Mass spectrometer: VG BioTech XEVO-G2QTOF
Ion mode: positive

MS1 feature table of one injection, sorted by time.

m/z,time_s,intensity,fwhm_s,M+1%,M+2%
142.954,862,1.3e2,5,-,-
89.940,862,1.5e2,7,-,-
182.960,862,2.2e2,3,-,-
159.964,863,5.0e2,7,-,-
154.963,863,1.9e2,5,-,-
164.948,863,1.9e2,2,-,-
161.943,863,1.3e2,3,-,-
187.958,863,1.6e2,5,-,-
169.975,863,1.6e2,6,-,-
161.969,864,1.7e2,3,-,-
171.989,864,1.6e2,4,-,-
112.956,864,1.4e2,3,-,-
145.927,865,5.2e2,4,-,-
117.936,865,4.5e2,2,-,-
96.962,865,3.1e2,4,-,-
97.966,865,2.4e2,6,-,-
297.085,866,1.5e2,3,-,-
148.975,866,1.4e2,2,-,-
184.985,866,3.0e2,6,-,-
112.956,866,1.4e2,1,-,-
147.929,867,1.5e2,4,-,-
149.934,867,1.3e2,5,-,-
154.967,868,1.8e2,6,-,-
107.952,870,4.3e2,3,-,-
164.945,870,1.6e2,6,-,-
96.964,871,1.9e2,2,-,-
112.955,871,1.5e2,3,-,-
97.968,872,3.1e2,3,12,43
187.958,872,1.7e2,2,-,-
146.962,872,1.4e2,2,-,-
184.987,872,3.8e2,3,-,-
136.956,872,1.4e2,3,-,-
184.963,872,1.4e2,6,-,-
156.965,873,2.2e2,3,-,-
107.948,873,3.2e2,3,-,-
130.004,873,1.4e2,3,-,-
241.887,873,1.3e2,2,-,-
184.984,874,3.3e2,4,-,-
130.009,874,2.2e2,9,-,-
142.962,875,4.2e2,12,-,-
